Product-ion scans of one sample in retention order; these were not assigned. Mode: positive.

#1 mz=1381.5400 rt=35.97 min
595.778 = 39,
940.113 = 53,
1167.652 = 44,
1177.576 = 39,
1219.201 = 46,
1239.476 = 41,
1253.801 = 48,
1257.587 = 44,
1274.323 = 54,
1283.725 = 49,
1287.527 = 44,
1313.374 = 44,
1314.158 = 52,
1319.859 = 49,
1321.651 = 71,
1327.098 = 42,
1330.058 = 53,
1341.259 = 60,
1342.456 = 43,
1343.975 = 73,
1344.857 = 44,
1345.769 = 40,
1347.286 = 85,
1347.915 = 100,
1348.667 = 87,
1361.440 = 39,
1362.685 = 100,
1363.576 = 47

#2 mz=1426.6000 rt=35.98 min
605.157 = 19,
719.233 = 18,
1287.001 = 18,
1287.709 = 18,
1292.992 = 32,
1311.364 = 21,
1321.146 = 31,
1322.143 = 32,
1326.516 = 35,
1331.780 = 96,
1362.490 = 31,
1365.056 = 23,
1367.248 = 27,
1375.224 = 19,
1378.410 = 20,
1388.182 = 28,
1389.318 = 17,
1390.902 = 21,
1392.704 = 84,
1394.208 = 40,
1398.277 = 68,
1400.112 = 23,
1402.181 = 19,
1406.227 = 38,
1407.872 = 30,
1409.037 = 27,
1423.977 = 100,
1425.004 = 33

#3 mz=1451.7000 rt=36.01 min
1180.152 = 34,
1220.034 = 43,
1243.099 = 47,
1250.389 = 34,
1267.641 = 32,
1277.556 = 64,
1278.597 = 62,
1304.075 = 36,
1312.442 = 48,
1343.441 = 45,
1344.839 = 60,
1368.449 = 59,
1374.926 = 68,
1386.070 = 97,
1390.277 = 30,
1391.384 = 80,
1402.191 = 43,
1412.323 = 33,
1413.355 = 45,
1415.304 = 38,
1420.373 = 62,
1427.615 = 37,
1428.814 = 47,
1431.164 = 56,
1432.383 = 51,
1433.417 = 77,
1434.186 = 46,
1437.891 = 100

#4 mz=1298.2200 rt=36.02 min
803.841 = 45,
976.350 = 30,
1086.369 = 33,
1131.990 = 42,
1149.622 = 36,
1162.630 = 36,
1174.206 = 34,
1192.077 = 28,
1197.700 = 53,
1207.947 = 27,
1212.409 = 29,
1219.078 = 84,
1245.787 = 52,
1249.485 = 38,
1250.402 = 38,
1251.130 = 27,
1252.378 = 81,
1255.966 = 57,
1259.032 = 58,
1261.211 = 69,
1265.060 = 46,
1266.248 = 36,
1268.365 = 36,
1275.272 = 27,
1277.740 = 47,
1278.844 = 47,
1279.711 = 100,
1280.542 = 53

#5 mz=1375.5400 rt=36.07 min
848.143 = 29,
1120.859 = 31,
1215.158 = 39,
1216.440 = 29,
1219.499 = 50,
1227.263 = 59,
1246.260 = 38,
1269.724 = 34,
1275.904 = 38,
1295.566 = 30,
1299.952 = 38,
1310.850 = 36,
1313.331 = 61,
1319.953 = 100,
1320.764 = 36,
1324.474 = 49,
1329.898 = 74,
1334.439 = 66,
1336.656 = 31,
1339.554 = 69,
1343.031 = 70,
1351.749 = 39,
1354.970 = 46,
1355.901 = 75,
1356.610 = 61,
1357.328 = 75,
1358.619 = 54,
1359.506 = 47

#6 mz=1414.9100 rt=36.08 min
498.592 = 66,
1017.449 = 50,
1058.474 = 63,
1186.250 = 73,
1202.756 = 89,
1222.993 = 45,
1243.347 = 65,
1245.798 = 69,
1251.815 = 62,
1260.263 = 54,
1278.231 = 52,
1299.061 = 47,
1306.209 = 47,
1308.407 = 76,
1338.232 = 57,
1342.628 = 100,
1344.811 = 72,
1355.803 = 45,
1369.443 = 71,
1373.800 = 76,
1375.073 = 61,
1377.620 = 62,
1378.892 = 60,
1380.245 = 79,
1384.118 = 47,
1393.415 = 47,
1395.359 = 94,
1396.495 = 67

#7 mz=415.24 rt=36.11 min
116.981 = 1,
131.023 = 3,
132.983 = 100,
161.169 = 1,
175.100 = 5,
176.967 = 73,
179.137 = 1,
195.185 = 4,
219.125 = 3,
221.092 = 36,
223.191 = 6,
239.111 = 5,
265.123 = 24,
267.208 = 2,
283.195 = 11,
309.113 = 24,
327.174 = 48,
353.204 = 6,
371.319 = 48,
396.691 = 3,
397.293 = 12

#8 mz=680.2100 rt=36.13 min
529.268 = 14,
542.705 = 51,
543.796 = 29,
544.694 = 17,
562.704 = 32,
563.733 = 17,
566.754 = 15,
610.595 = 18,
612.223 = 15,
612.977 = 18,
617.543 = 19,
619.219 = 47,
620.533 = 29,
621.395 = 22,
622.796 = 41,
623.805 = 14,
633.528 = 39,
634.917 = 33,
635.575 = 17,
642.849 = 32,
643.785 = 30,
644.674 = 26,
660.963 = 100,
661.669 = 83,
662.672 = 79,
663.390 = 87,
669.803 = 23,
678.674 = 18

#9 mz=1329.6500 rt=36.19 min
767.561 = 15,
884.677 = 15,
976.706 = 20,
1084.691 = 15,
1110.617 = 15,
1114.644 = 16,
1176.684 = 21,
1183.294 = 15,
1220.974 = 17,
1248.517 = 39,
1264.781 = 20,
1273.390 = 14,
1275.183 = 16,
1276.638 = 43,
1281.476 = 100,
1282.568 = 20,
1283.542 = 15,
1286.532 = 27,
1292.980 = 24,
1296.051 = 78,
1297.339 = 24,
1300.301 = 55,
1301.047 = 15,
1303.995 = 34,
1304.926 = 41,
1309.154 = 27,
1310.354 = 28,
1311.907 = 24

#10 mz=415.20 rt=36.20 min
116.979 = 1,
131.014 = 4,
132.949 = 100,
161.044 = 1,
175.081 = 6,
177.083 = 79,
179.116 = 1,
195.002 = 2,
219.122 = 4,
221.060 = 37,
223.111 = 3,
239.175 = 8,
265.012 = 23,
283.170 = 12,
309.133 = 23,
327.273 = 53,
353.245 = 7,
371.220 = 46,
397.158 = 13

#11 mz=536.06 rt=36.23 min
221.063 = 1,
281.075 = 71,
282.075 = 4,
296.910 = 1,
298.241 = 1,
298.868 = 9,
340.991 = 2,
398.901 = 1,
400.757 = 1,
410.889 = 1,
414.981 = 4,
421.063 = 1,
466.829 = 1,
468.888 = 1,
489.903 = 1,
490.778 = 1,
498.865 = 1,
503.013 = 47,
504.053 = 4,
517.224 = 2,
518.944 = 100,
519.963 = 6,
526.934 = 8

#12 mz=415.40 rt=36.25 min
131.023 = 5,
133.012 = 100,
175.089 = 7,
177.061 = 68,
195.094 = 5,
220.991 = 37,
223.192 = 5,
239.067 = 7,
251.072 = 5,
265.084 = 27,
278.858 = 17,
283.083 = 11,
297.161 = 6,
302.278 = 8,
309.179 = 22,
325.170 = 19,
326.258 = 72,
327.170 = 78,
328.129 = 9,
347.005 = 8,
355.191 = 7,
371.203 = 42,
382.162 = 37,
383.184 = 12,
396.183 = 5,
397.161 = 24,
398.237 = 8,
406.207 = 6

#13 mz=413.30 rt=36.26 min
170.893 = 2,
188.991 = 2,
250.103 = 5,
295.121 = 2,
296.083 = 8,
297.005 = 2,
301.155 = 16,
302.247 = 3,
324.337 = 4,
325.166 = 100,
326.264 = 12,
337.008 = 1,
344.865 = 1,
352.413 = 2,
353.186 = 1,
380.180 = 2,
381.209 = 51,
382.221 = 12,
383.199 = 2,
395.349 = 2

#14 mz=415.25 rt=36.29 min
117.053 = 1,
130.879 = 2,
132.955 = 100,
175.102 = 6,
177.070 = 71,
195.137 = 3,
219.070 = 2,
221.089 = 32,
223.201 = 4,
239.183 = 7,
265.166 = 23,
267.240 = 1,
283.172 = 12,
309.186 = 27,
311.140 = 2,
327.238 = 47,
353.043 = 5,
371.304 = 46,
397.237 = 10

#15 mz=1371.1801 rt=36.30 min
995.142 = 26,
1091.391 = 20,
1135.875 = 22,
1225.939 = 100,
1253.073 = 26,
1257.965 = 23,
1265.623 = 20,
1291.196 = 47,
1309.369 = 28,
1313.053 = 63,
1314.975 = 24,
1328.193 = 44,
1329.718 = 45,
1330.325 = 38,
1332.759 = 41,
1335.118 = 47,
1336.378 = 25,
1337.415 = 95,
1338.399 = 75,
1339.189 = 45,
1340.210 = 36,
1342.782 = 48,
1347.225 = 20,
1349.249 = 27,
1350.963 = 67,
1351.821 = 87,
1352.955 = 26,
1353.884 = 38

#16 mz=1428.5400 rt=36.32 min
1099.569 = 15,
1242.617 = 28,
1254.645 = 15,
1264.645 = 17,
1316.643 = 26,
1326.644 = 19,
1340.739 = 30,
1343.848 = 18,
1345.722 = 21,
1358.444 = 27,
1360.862 = 22,
1363.608 = 15,
1367.936 = 17,
1376.234 = 16,
1377.044 = 24,
1378.753 = 22,
1382.983 = 20,
1385.464 = 17,
1386.997 = 100,
1388.790 = 34,
1392.019 = 53,
1393.193 = 27,
1395.814 = 32,
1397.687 = 22,
1399.507 = 40,
1405.611 = 19,
1408.730 = 18,
1413.137 = 19

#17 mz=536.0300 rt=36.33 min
221.185 = 1,
281.054 = 72,
282.078 = 4,
296.996 = 1,
298.767 = 9,
341.039 = 2,
341.951 = 1,
398.824 = 2,
400.761 = 2,
415.089 = 5,
476.483 = 1,
489.945 = 2,
503.005 = 47,
504.055 = 4,
517.346 = 2,
518.938 = 100,
520.031 = 8,
526.878 = 11

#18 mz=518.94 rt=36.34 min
221.056 = 2,
281.049 = 100,
297.033 = 1,
298.866 = 11,
341.042 = 3,
415.078 = 3,
502.976 = 54

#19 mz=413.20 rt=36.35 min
170.893 = 1,
188.978 = 1,
250.163 = 6,
276.938 = 1,
294.980 = 1,
296.156 = 8,
297.223 = 1,
301.141 = 16,
302.184 = 2,
324.118 = 3,
325.154 = 100,
326.150 = 8,
344.822 = 1,
353.044 = 1,
381.205 = 47,
382.225 = 11,
395.279 = 1

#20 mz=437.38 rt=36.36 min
243.302 = 3,
300.963 = 41,
321.134 = 4,
322.816 = 5,
342.741 = 4,
350.873 = 4,
352.048 = 4,
352.810 = 10,
360.220 = 11,
368.825 = 28,
370.003 = 7,
377.191 = 22,
378.215 = 8,
378.947 = 6,
390.442 = 8,
391.109 = 100,
392.192 = 27,
393.234 = 8,
394.288 = 5,
395.309 = 4,
399.072 = 29,
399.996 = 15,
401.050 = 22,
404.479 = 6,
418.440 = 12,
419.252 = 32,
420.207 = 10,
427.682 = 3

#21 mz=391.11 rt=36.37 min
112.936 = 7,
132.943 = 2,
149.008 = 100,
167.087 = 21,
279.100 = 39,
316.841 = 1,
322.212 = 1,
333.018 = 3,
344.978 = 1,
361.840 = 1,
373.152 = 2,
374.378 = 1

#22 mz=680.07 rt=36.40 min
542.867 = 70,
544.736 = 19,
563.565 = 19,
564.796 = 29,
591.569 = 12,
593.409 = 23,
594.871 = 23,
610.674 = 51,
611.813 = 31,
612.667 = 15,
618.482 = 18,
619.323 = 21,
620.556 = 32,
621.550 = 19,
622.759 = 37,
623.558 = 20,
632.782 = 19,
634.260 = 21,
639.424 = 11,
640.985 = 13,
642.293 = 15,
643.117 = 16,
643.838 = 18,
660.605 = 62,
661.397 = 100,
662.475 = 56,
663.497 = 25,
670.114 = 12

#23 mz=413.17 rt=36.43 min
170.993 = 2,
188.962 = 2,
250.254 = 6,
277.068 = 1,
294.993 = 1,
296.111 = 7,
297.053 = 1,
301.154 = 18,
302.271 = 2,
324.343 = 5,
325.177 = 100,
326.196 = 12,
344.915 = 1,
352.289 = 1,
353.315 = 2,
367.096 = 1,
381.135 = 59,
382.200 = 14,
383.180 = 2,
394.167 = 1,
395.185 = 2

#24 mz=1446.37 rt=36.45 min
1178.516 = 8,
1231.175 = 14,
1267.699 = 10,
1273.851 = 12,
1283.629 = 8,
1289.250 = 8,
1296.301 = 9,
1322.596 = 10,
1331.320 = 14,
1348.430 = 11,
1355.521 = 24,
1376.225 = 29,
1391.771 = 8,
1393.212 = 18,
1395.894 = 21,
1399.935 = 8,
1404.104 = 15,
1406.285 = 10,
1407.268 = 12,
1409.418 = 9,
1412.697 = 100,
1414.165 = 15,
1420.156 = 16,
1421.362 = 59,
1423.999 = 14,
1426.005 = 31,
1427.048 = 13,
1428.194 = 25

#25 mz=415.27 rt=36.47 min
131.012 = 3,
133.011 = 100,
161.160 = 1,
174.994 = 4,
177.085 = 79,
195.080 = 2,
219.035 = 3,
221.042 = 41,
222.964 = 3,
239.145 = 7,
265.140 = 25,
283.203 = 10,
309.166 = 24,
311.204 = 1,
327.195 = 56,
353.214 = 4,
371.179 = 49,
397.047 = 17

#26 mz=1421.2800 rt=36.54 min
865.909 = 9,
878.098 = 8,
965.890 = 6,
978.147 = 21,
979.125 = 7,
1077.908 = 34,
1090.144 = 42,
1178.029 = 14,
1179.078 = 5,
1189.999 = 50,
1190.883 = 17,
1225.643 = 5,
1269.750 = 7,
1279.553 = 5,
1290.021 = 100,
1291.031 = 21,
1307.324 = 5,
1314.550 = 5,
1346.780 = 6,
1374.074 = 7,
1387.070 = 5,
1387.826 = 18,
1393.591 = 13,
1397.676 = 5,
1399.366 = 13,
1401.000 = 7,
1403.887 = 5,
1407.660 = 8

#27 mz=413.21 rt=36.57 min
170.905 = 2,
188.971 = 2,
216.941 = 1,
226.940 = 1,
250.254 = 5,
276.928 = 1,
296.161 = 6,
297.222 = 2,
301.162 = 15,
302.255 = 3,
324.342 = 8,
325.165 = 100,
326.158 = 12,
344.945 = 1,
353.090 = 1,
367.184 = 1,
368.173 = 1,
381.157 = 51,
382.236 = 14,
383.335 = 2,
395.115 = 1

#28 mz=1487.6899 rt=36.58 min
653.550 = 10,
1176.254 = 20,
1219.711 = 22,
1286.148 = 25,
1296.763 = 14,
1338.003 = 12,
1340.507 = 9,
1343.731 = 12,
1346.873 = 13,
1349.528 = 9,
1402.195 = 33,
1423.499 = 12,
1425.218 = 11,
1431.715 = 38,
1434.722 = 11,
1439.221 = 14,
1441.349 = 15,
1451.086 = 13,
1452.848 = 32,
1453.996 = 23,
1454.707 = 29,
1458.499 = 59,
1459.449 = 31,
1460.885 = 100,
1464.156 = 24,
1467.912 = 23,
1468.901 = 31,
1472.303 = 12

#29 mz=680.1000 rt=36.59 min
340.961 = 13,
484.583 = 15,
499.276 = 14,
542.657 = 83,
544.683 = 29,
562.680 = 14,
564.740 = 14,
593.799 = 17,
594.493 = 21,
610.723 = 56,
611.815 = 42,
612.885 = 28,
619.540 = 14,
620.531 = 32,
622.821 = 38,
623.526 = 21,
632.704 = 20,
633.649 = 43,
634.574 = 21,
635.363 = 35,
636.543 = 20,
643.246 = 51,
647.895 = 22,
653.302 = 18,
660.723 = 71,
661.425 = 100,
662.461 = 83,
663.361 = 50

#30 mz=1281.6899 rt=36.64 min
1001.415 = 28,
1003.385 = 28,
1034.536 = 33,
1101.489 = 44,
1163.756 = 26,
1171.745 = 29,
1181.456 = 27,
1184.229 = 33,
1189.196 = 32,
1201.405 = 39,
1202.436 = 29,
1207.651 = 43,
1212.596 = 43,
1220.463 = 54,
1221.631 = 58,
1222.598 = 48,
1232.116 = 63,
1233.497 = 53,
1235.535 = 31,
1237.617 = 32,
1239.749 = 29,
1245.372 = 44,
1260.710 = 32,
1262.108 = 100,
1262.728 = 35,
1263.344 = 25,
1264.385 = 64,
1266.301 = 34

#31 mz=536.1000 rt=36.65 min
221.076 = 2,
281.033 = 75,
282.031 = 8,
297.050 = 2,
298.733 = 9,
299.878 = 1,
340.880 = 1,
398.840 = 2,
400.916 = 2,
415.023 = 4,
415.978 = 1,
466.823 = 2,
467.908 = 1,
468.908 = 2,
478.983 = 1,
489.984 = 1,
490.987 = 1,
502.994 = 47,
503.988 = 9,
517.430 = 2,
518.930 = 100,
519.953 = 18,
526.887 = 11

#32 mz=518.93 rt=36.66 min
221.026 = 2,
281.058 = 100,
296.996 = 1,
298.853 = 12,
341.115 = 2,
415.082 = 5,
503.000 = 49

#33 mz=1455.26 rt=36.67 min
1155.872 = 21,
1213.890 = 19,
1235.865 = 19,
1254.733 = 18,
1282.216 = 24,
1292.643 = 25,
1336.112 = 62,
1346.953 = 32,
1349.554 = 23,
1357.649 = 20,
1376.335 = 25,
1380.746 = 32,
1386.060 = 20,
1402.666 = 20,
1406.594 = 48,
1408.773 = 41,
1411.190 = 37,
1419.180 = 19,
1424.249 = 49,
1426.111 = 77,
1429.173 = 78,
1431.682 = 100,
1435.026 = 31,
1435.726 = 40,
1436.368 = 43,
1437.078 = 25,
1441.950 = 33,
1442.977 = 23

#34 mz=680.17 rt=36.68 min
484.705 = 12,
542.791 = 62,
543.861 = 22,
544.785 = 36,
552.743 = 15,
562.517 = 19,
563.653 = 22,
564.539 = 21,
593.306 = 13,
605.513 = 24,
610.715 = 52,
611.726 = 26,
612.901 = 29,
618.458 = 14,
619.526 = 30,
620.658 = 30,
622.914 = 45,
623.702 = 14,
633.136 = 24,
633.929 = 12,
635.437 = 12,
642.753 = 24,
655.704 = 11,
660.272 = 14,
661.464 = 100,
662.623 = 61,
663.429 = 74,
669.778 = 14

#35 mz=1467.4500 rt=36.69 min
571.166 = 11,
701.088 = 11,
1304.558 = 10,
1323.385 = 11,
1327.930 = 12,
1332.059 = 11,
1345.234 = 18,
1353.283 = 10,
1360.264 = 18,
1365.760 = 16,
1381.956 = 17,
1386.874 = 12,
1387.750 = 16,
1390.040 = 11,
1408.201 = 31,
1416.032 = 10,
1416.707 = 17,
1417.726 = 39,
1421.991 = 100,
1434.740 = 35,
1437.063 = 27,
1438.664 = 31,
1440.916 = 10,
1446.967 = 32,
1448.382 = 29,
1449.762 = 16,
1451.029 = 19,
1465.096 = 13

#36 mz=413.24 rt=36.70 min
170.866 = 2,
189.026 = 2,
216.961 = 1,
226.983 = 1,
250.150 = 7,
276.969 = 2,
295.205 = 2,
296.177 = 7,
297.128 = 2,
301.154 = 25,
302.238 = 4,
324.268 = 13,
325.175 = 100,
326.123 = 14,
344.867 = 3,
353.045 = 1,
363.334 = 1,
367.193 = 1,
380.388 = 9,
381.226 = 57,
382.221 = 13,
383.243 = 2,
394.178 = 1,
395.359 = 1

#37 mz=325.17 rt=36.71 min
179.051 = 16,
180.095 = 1,
194.057 = 100,
195.051 = 12,
261.161 = 2,
279.258 = 3,
281.067 = 1,
283.149 = 4,
296.134 = 3,
307.143 = 12,
308.231 = 2

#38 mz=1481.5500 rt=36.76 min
1075.561 = 12,
1097.650 = 14,
1139.897 = 20,
1145.455 = 12,
1160.988 = 12,
1176.110 = 13,
1277.567 = 14,
1278.583 = 13,
1294.283 = 24,
1316.130 = 21,
1330.190 = 100,
1344.841 = 26,
1370.402 = 19,
1385.203 = 10,
1415.755 = 96,
1421.800 = 18,
1434.391 = 11,
1436.929 = 55,
1437.545 = 20,
1443.584 = 56,
1444.448 = 46,
1445.541 = 55,
1446.580 = 19,
1449.161 = 14,
1450.428 = 18,
1454.518 = 99,
1459.504 = 16,
1464.420 = 27

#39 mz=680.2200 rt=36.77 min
484.806 = 21,
542.730 = 68,
543.532 = 23,
544.766 = 33,
552.839 = 23,
562.713 = 18,
563.473 = 18,
564.753 = 16,
594.613 = 31,
610.664 = 55,
611.566 = 23,
612.868 = 28,
619.497 = 22,
620.637 = 31,
621.711 = 17,
623.133 = 57,
632.985 = 20,
633.849 = 18,
634.929 = 20,
636.975 = 13,
640.138 = 12,
642.977 = 18,
643.746 = 18,
660.376 = 20,
661.303 = 100,
662.482 = 72,
663.356 = 70,
671.190 = 17

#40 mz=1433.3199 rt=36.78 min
899.736 = 29,
914.524 = 29,
926.370 = 24,
1078.317 = 24,
1237.951 = 33,
1253.258 = 25,
1265.416 = 20,
1281.362 = 24,
1286.681 = 40,
1317.830 = 23,
1340.552 = 28,
1361.405 = 41,
1365.404 = 26,
1369.913 = 100,
1371.235 = 30,
1372.809 = 20,
1382.454 = 47,
1386.146 = 34,
1390.787 = 76,
1395.755 = 27,
1397.615 = 40,
1398.942 = 98,
1400.387 = 51,
1403.201 = 29,
1410.169 = 45,
1412.560 = 66,
1413.641 = 47,
1414.473 = 77

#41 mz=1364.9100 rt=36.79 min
1078.249 = 18,
1224.918 = 23,
1226.789 = 18,
1228.657 = 44,
1247.896 = 21,
1261.376 = 19,
1276.391 = 32,
1288.630 = 21,
1301.522 = 44,
1302.561 = 34,
1312.874 = 24,
1314.688 = 20,
1316.940 = 71,
1324.908 = 100,
1327.332 = 51,
1328.674 = 73,
1332.610 = 34,
1333.716 = 43,
1336.288 = 40,
1337.169 = 39,
1337.940 = 24,
1338.783 = 27,
1340.662 = 35,
1342.112 = 22,
1344.980 = 31,
1346.570 = 18,
1347.557 = 30,
1354.182 = 25

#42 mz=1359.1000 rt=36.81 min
816.593 = 11,
986.072 = 12,
1153.427 = 16,
1162.950 = 11,
1238.606 = 12,
1239.443 = 10,
1266.956 = 10,
1272.014 = 12,
1282.553 = 11,
1290.676 = 14,
1297.230 = 30,
1304.035 = 18,
1308.595 = 42,
1319.601 = 20,
1321.118 = 100,
1323.725 = 16,
1325.378 = 22,
1326.186 = 13,
1327.501 = 18,
1328.375 = 18,
1329.711 = 59,
1331.109 = 42,
1332.056 = 48,
1333.916 = 39,
1334.869 = 98,
1339.793 = 26,
1340.644 = 32,
1341.453 = 36

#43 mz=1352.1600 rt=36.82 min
573.221 = 39,
687.562 = 33,
701.101 = 36,
849.431 = 43,
863.082 = 31,
1205.810 = 83,
1214.177 = 39,
1235.733 = 34,
1246.222 = 42,
1261.773 = 69,
1265.413 = 41,
1268.997 = 39,
1270.552 = 44,
1283.032 = 76,
1286.811 = 33,
1288.332 = 44,
1306.115 = 100,
1309.452 = 39,
1316.211 = 45,
1320.134 = 56,
1321.380 = 98,
1327.969 = 38,
1329.504 = 78,
1332.091 = 45,
1333.098 = 72,
1333.848 = 37,
1334.879 = 49,
1340.126 = 55

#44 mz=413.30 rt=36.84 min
171.003 = 3,
189.017 = 2,
216.902 = 2,
218.900 = 2,
226.970 = 2,
250.088 = 9,
251.222 = 2,
276.888 = 2,
295.051 = 2,
296.173 = 6,
297.150 = 2,
301.177 = 31,
302.279 = 5,
324.340 = 25,
325.195 = 100,
326.176 = 14,
344.876 = 4,
352.178 = 1,
353.036 = 2,
354.823 = 1,
367.239 = 3,
368.304 = 1,
380.229 = 11,
381.240 = 55,
382.226 = 15,
383.225 = 2,
394.271 = 1,
395.252 = 3

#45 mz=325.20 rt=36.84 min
179.087 = 18,
180.046 = 1,
194.030 = 100,
195.034 = 13,
261.124 = 2,
279.129 = 2,
283.226 = 4,
296.130 = 3,
307.109 = 20,
308.122 = 3

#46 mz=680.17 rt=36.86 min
542.814 = 77,
544.787 = 34,
552.721 = 18,
562.580 = 14,
563.494 = 24,
564.635 = 13,
567.322 = 16,
591.182 = 12,
610.694 = 58,
611.769 = 33,
612.658 = 34,
619.537 = 26,
620.801 = 29,
621.652 = 16,
622.651 = 26,
623.421 = 18,
632.626 = 12,
633.836 = 17,
635.116 = 16,
636.356 = 13,
637.243 = 16,
642.970 = 18,
644.295 = 19,
660.609 = 27,
661.403 = 100,
662.429 = 65,
663.492 = 71,
678.474 = 11

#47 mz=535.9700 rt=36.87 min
221.082 = 2,
281.061 = 74,
297.064 = 2,
298.835 = 8,
340.978 = 3,
398.765 = 3,
400.880 = 2,
408.879 = 1,
410.920 = 1,
415.040 = 3,
420.964 = 1,
439.066 = 1,
466.863 = 3,
467.915 = 2,
468.967 = 2,
475.494 = 1,
479.015 = 1,
498.795 = 1,
503.043 = 49,
517.316 = 3,
518.911 = 100,
519.893 = 1,
526.873 = 2

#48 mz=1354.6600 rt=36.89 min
505.309 = 34,
1165.837 = 24,
1189.469 = 55,
1262.665 = 21,
1266.998 = 25,
1271.753 = 20,
1273.197 = 31,
1281.503 = 50,
1285.863 = 32,
1295.826 = 45,
1298.415 = 39,
1302.658 = 21,
1309.064 = 24,
1310.427 = 37,
1311.362 = 27,
1314.661 = 30,
1317.126 = 40,
1320.672 = 30,
1321.544 = 88,
1322.768 = 44,
1325.612 = 20,
1328.078 = 36,
1329.620 = 29,
1334.573 = 44,
1335.328 = 100,
1336.866 = 92,
1337.542 = 24,
1339.697 = 30

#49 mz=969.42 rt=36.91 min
273.306 = 33,
291.308 = 100,
309.219 = 12,
319.295 = 13,
333.048 = 18,
335.338 = 30,
348.836 = 24,
353.432 = 65,
397.146 = 14,
441.282 = 30,
469.331 = 21,
485.247 = 13,
504.547 = 17,
529.533 = 39,
573.188 = 21,
601.122 = 13,
643.755 = 27,
661.554 = 41,
799.383 = 42,
863.411 = 50,
881.517 = 12,
899.400 = 21,
925.471 = 33,
932.732 = 42,
937.172 = 40,
939.973 = 28,
949.546 = 57,
958.827 = 28

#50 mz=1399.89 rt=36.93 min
883.474 = 13,
1046.635 = 13,
1054.479 = 14,
1116.224 = 16,
1122.431 = 20,
1149.452 = 18,
1248.288 = 17,
1252.895 = 13,
1261.314 = 20,
1279.422 = 13,
1288.068 = 18,
1326.365 = 12,
1329.941 = 41,
1333.663 = 32,
1341.642 = 22,
1345.332 = 13,
1354.755 = 14,
1360.460 = 17,
1363.079 = 100,
1364.085 = 17,
1366.007 = 40,
1372.603 = 14,
1373.665 = 12,
1375.600 = 25,
1376.700 = 19,
1379.762 = 38,
1381.157 = 19,
1382.216 = 16

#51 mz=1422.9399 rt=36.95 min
544.001 = 2,
656.077 = 11,
779.579 = 13,
866.041 = 14,
867.175 = 17,
876.863 = 4,
877.851 = 17,
879.071 = 5,
958.228 = 7,
977.873 = 7,
979.130 = 8,
1058.953 = 4,
1078.950 = 9,
1079.911 = 8,
1089.841 = 9,
1090.995 = 45,
1092.868 = 5,
1178.029 = 3,
1179.101 = 19,
1189.892 = 18,
1191.035 = 100,
1193.050 = 3,
1201.878 = 5,
1290.222 = 24,
1290.901 = 65,
1292.115 = 3,
1308.890 = 6,
1406.338 = 4

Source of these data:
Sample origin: Prochlorococcus marinus
Instrument: LTQ XL
Preparation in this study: Total lipid extract of culture; LTQ XL mass spectrometry, positive ion mode.
Sample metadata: method: LTQ XL, positive mode; extract: total lipid extract; material: culture cells; strain: MIT 9215
Study: Prochlorococcus marinus str. MIT 9215 TLE positive mode
Tags: Cyanobacteria, intact polar lipids, Prochlorococcus
